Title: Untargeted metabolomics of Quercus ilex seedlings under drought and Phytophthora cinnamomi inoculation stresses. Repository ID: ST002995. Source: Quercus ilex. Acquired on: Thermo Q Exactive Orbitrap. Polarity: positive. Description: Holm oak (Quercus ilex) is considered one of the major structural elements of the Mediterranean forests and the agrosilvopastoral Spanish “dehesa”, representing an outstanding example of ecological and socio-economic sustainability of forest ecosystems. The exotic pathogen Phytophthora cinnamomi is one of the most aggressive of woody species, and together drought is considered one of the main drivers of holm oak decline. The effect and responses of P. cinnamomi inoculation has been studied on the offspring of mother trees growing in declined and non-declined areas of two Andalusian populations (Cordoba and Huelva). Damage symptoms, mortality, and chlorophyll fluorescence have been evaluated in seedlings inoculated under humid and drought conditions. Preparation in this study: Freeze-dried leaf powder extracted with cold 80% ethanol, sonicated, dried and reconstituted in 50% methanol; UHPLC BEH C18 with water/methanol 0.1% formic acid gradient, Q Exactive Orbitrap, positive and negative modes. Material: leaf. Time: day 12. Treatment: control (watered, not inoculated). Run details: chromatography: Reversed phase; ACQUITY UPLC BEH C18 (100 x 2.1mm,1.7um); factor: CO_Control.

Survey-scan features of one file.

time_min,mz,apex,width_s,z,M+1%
10.39,745.4124,5.6e6,3,1,43
10.40,376.3181,6.8e6,2,1,26
10.40,374.3024,6.5e6,2,1,22
10.40,539.3182,5.2e6,2,1,32
10.40,336.3256,1.7e6,2,1,24
10.40,352.3205,1.4e6,2,1,25
10.41,275.2577,2.7e6,2,1,19
10.41,315.2526,3.5e6,2,1,22
10.41,335.2552,2.8e6,3,1,26
10.42,497.3593,7.7e6,2,1,34
10.42,385.2917,7.2e6,2,1,24
10.42,479.3488,1.8e6,6,1,29
10.42,347.1716,1.4e6,2,2,35
10.43,90.9764,8.8e6,6,-,-
10.43,429.3179,5.6e6,2,1,24
10.43,677.3710,4.0e6,2,1,32
10.43,473.3441,3.9e6,2,1,28
10.43,517.3701,2.5e6,2,1,26
10.43,561.3965,1.8e6,2,1,27
10.43,481.3646,4.0e6,3,1,33
10.43,679.4170,2.7e6,2,1,42
10.44,357.2030,5.0e6,2,1,22
10.44,309.2394,1.9e6,2,-,-
10.45,267.2289,1.4e6,3,-,-
10.46,74.0962,7.1e6,58,-,-
10.46,425.3769,7.7e6,2,1,30
10.46,102.1275,4.6e6,83,-,-
10.47,382.1883,1.3e6,2,-,-
10.47,170.1536,1.3e6,2,-,-
10.48,370.2321,1.0e7,2,1,19
10.48,245.2259,5.8e6,2,1,17
10.48,311.3053,5.7e6,2,1,20
10.48,348.2379,4.4e6,2,1,26
10.48,325.3205,3.9e6,3,1,24
10.48,299.2367,2.9e6,1,2,43
10.48,339.3369,2.5e6,2,1,20
10.48,580.3962,2.3e6,3,1,41
10.48,438.2194,2.2e6,2,-,-
10.48,432.2026,2.0e6,3,1,21
10.48,75.5601,1.9e6,3,-,-
10.48,198.1850,1.8e6,2,-,-
10.48,184.1693,1.8e6,3,-,-
10.48,380.1869,1.5e6,2,-,-
10.48,323.3043,1.5e6,2,1,26
10.48,416.1867,1.4e6,2,-,-
10.48,311.2550,8.2e6,4,1,18
10.49,829.5059,3.3e6,2,1,57
10.50,350.3257,2.2e6,3,1,23
10.50,151.0961,1.3e6,3,-,-
10.50,482.4042,4.6e6,3,1,24
10.50,394.3520,4.6e6,3,1,20
10.50,438.3781,4.3e6,3,1,26
10.50,526.4303,3.4e6,3,1,35
10.50,570.4564,2.3e6,3,1,31
10.50,377.3253,2.0e6,4,1,26
10.50,522.3544,1.6e6,2,1,25
10.50,351.2496,1.4e6,3,-,-
10.51,487.3596,1.2e7,4,1,27
10.51,531.3858,6.3e6,4,1,31
10.51,575.4118,3.3e6,5,1,34
10.51,619.4380,1.8e6,5,1,38
10.51,277.2133,2.5e6,2,1,19
10.52,90.9764,8.9e6,3,-,-
10.52,104.1067,5.4e6,3,-,-
10.52,497.3592,2.9e6,2,1,34
10.52,496.3385,2.5e6,2,-,-
10.52,326.2450,2.2e6,2,1,24
10.52,502.3576,2.2e6,3,-,-
10.52,518.3204,1.8e6,2,1,26
10.52,267.6466,1.5e6,2,-,-
10.52,377.2655,6.4e6,2,1,20
10.53,349.2706,5.2e6,2,1,23
10.53,352.2153,3.7e6,2,1,23
10.53,616.5266,2.4e6,2,1,43
10.54,399.2411,8.9e6,2,1,20
10.54,439.3563,7.5e6,2,1,31
10.54,315.2888,5.5e6,2,1,25
10.54,405.2580,4.9e6,2,1,24
10.54,265.2522,4.2e6,2,1,20
10.54,604.5266,3.0e6,2,1,46
10.54,346.3309,2.3e6,2,-,-
10.54,306.2190,2.1e6,3,-,-
10.54,332.3152,1.7e6,2,-,-
10.54,615.4221,1.6e6,3,1,42
10.54,360.3467,1.5e6,2,-,-
10.54,476.4088,1.5e6,2,1,33
10.54,325.2345,1.4e6,2,-,-
10.54,353.2446,8.0e6,3,1,22
10.54,501.3542,7.2e6,3,-,-
10.54,651.5522,2.4e6,2,1,48
10.55,441.3723,6.1e6,2,1,34
10.55,423.3611,1.5e6,2,-,-
10.57,337.3067,9.6e6,2,1,20
10.57,541.3340,2.5e6,2,1,26
10.57,515.3181,2.4e6,2,1,28
10.58,90.9764,9.8e6,4,-,-
10.58,339.2500,2.0e6,2,1,17
10.59,256.2631,1.2e7,2,1,17
10.59,317.1783,7.3e6,2,1,18
10.59,323.1952,4.3e6,2,1,21
10.59,104.1067,2.1e6,2,-,-
10.59,301.2007,1.4e6,2,-,-
10.60,125.9860,9.5e6,41,-,-
10.60,501.3542,2.5e6,2,-,-
10.61,497.3593,2.7e6,3,1,34
10.62,90.9764,1.1e7,3,-,-
10.62,328.2606,1.0e7,3,1,19
10.62,306.2786,2.6e6,2,1,23
10.63,351.2500,3.9e6,2,1,12
10.63,322.2711,2.5e6,2,1,18
10.63,140.0679,1.5e6,13,-,-
10.63,479.3487,4.8e6,5,1,37
10.64,439.3563,7.0e6,3,1,31
10.64,191.1790,2.1e6,3,1,16
10.65,294.2189,5.1e6,2,1,22
10.65,207.1740,2.1e6,3,1,19
10.66,90.9764,1.2e7,3,-,-
10.66,340.2153,9.3e6,2,1,22
10.66,511.5189,2.1e6,2,1,37
10.67,335.2550,2.3e6,3,1,19
10.67,736.6202,2.0e6,2,1,51
10.67,441.3720,1.2e7,2,1,32
10.67,423.3613,7.9e6,2,1,32
10.67,543.3348,7.2e6,2,1,33
10.67,376.3178,2.1e6,2,1,19
10.67,458.3983,2.0e6,2,1,37
10.67,549.3518,1.7e6,2,1,34
10.67,162.9912,1.7e6,4,-,-
10.68,497.3385,1.8e6,2,1,34
10.69,325.2708,4.8e6,3,1,23
10.70,413.3230,1.2e7,3,1,23
10.70,457.3491,8.4e6,3,1,26
10.70,353.2655,5.3e6,2,1,21
10.70,501.3753,4.2e6,3,1,30
10.70,220.9341,3.1e6,14,-,-
10.70,545.4014,2.1e6,4,1,40
10.70,408.3674,1.6e6,3,-,-
10.70,395.2761,1.5e6,3,-,-
10.70,102.1275,5.2e6,14,-,-
10.70,101.0081,4.5e6,98,-,-
10.70,303.2314,1.4e6,2,-,-
10.70,348.2865,1.3e6,2,-,-
10.71,290.2448,5.7e6,2,1,17
10.71,74.0962,8.5e6,17,-,-
10.71,268.2633,4.3e6,2,-,-
10.72,79.0751,2.8e6,12,-,-
10.72,440.2352,5.0e6,3,1,22
10.72,434.2184,4.6e6,3,1,20
10.72,350.2531,4.6e6,3,1,33
10.72,341.3525,3.6e6,3,1,29
10.72,280.0761,1.3e6,2,-,-
10.73,301.2521,1.1e7,2,2,46
10.73,441.8878,8.3e6,2,2,55
10.73,647.5022,6.5e6,2,1,45
10.73,313.3202,6.0e6,2,1,15
10.73,327.3358,4.1e6,3,1,19
10.73,382.2791,3.9e6,2,1,41
10.73,247.2416,3.7e6,2,-,-
10.73,76.0639,3.7e6,3,-,-
10.73,382.2024,3.4e6,2,1,21
10.73,325.3213,3.1e6,2,1,18
10.73,70.5685,2.9e6,2,-,-
10.73,582.5234,2.3e6,1,2,90
10.73,73.2394,1.6e6,2,-,-
10.73,482.3822,1.5e6,3,-,-
10.73,390.1976,1.9e6,3,-,-
10.73,361.2343,1.6e6,3,-,-
10.73,370.2241,1.5e6,2,-,-
10.73,306.7533,1.4e6,2,-,-
10.74,502.2054,2.9e6,3,-,-
10.74,418.2021,2.0e6,3,-,-
10.74,582.4120,2.0e6,4,-,-
10.75,485.3594,3.5e6,2,1,28
10.76,379.2812,5.2e6,2,1,19
10.76,495.3800,1.9e6,2,1,34
10.76,415.2361,1.7e6,2,1,27
10.76,634.5372,1.5e6,2,1,43
10.77,573.5320,1.6e6,2,1,44
10.77,449.3381,1.4e6,2,1,27
10.78,125.9860,9.4e6,5,-,-
10.78,496.2941,2.6e6,2,1,28
10.79,466.5337,1.8e6,2,1,39
10.80,319.1939,1.4e6,2,-,-
10.82,501.3751,1.7e6,2,1,27
10.83,330.2761,1.2e7,2,1,22
10.83,325.2707,3.4e6,2,1,21
10.83,308.2943,2.9e6,2,1,24
10.83,413.3229,2.6e6,2,1,25
10.83,457.3490,2.1e6,2,1,31
10.83,292.2606,4.3e6,2,1,18
10.83,369.2968,3.7e6,2,1,20
10.84,270.2786,2.1e6,2,-,-
10.85,365.3020,1.5e6,3,1,21
10.86,483.3801,2.0e6,2,1,38
10.88,149.0229,2.9e6,6,-,-
10.89,296.2943,3.0e6,2,1,22
10.90,318.2762,8.8e6,2,1,19
10.90,305.2446,1.4e6,2,1,20
10.90,337.3069,5.8e6,2,1,21
10.90,323.2551,1.4e6,2,1,21
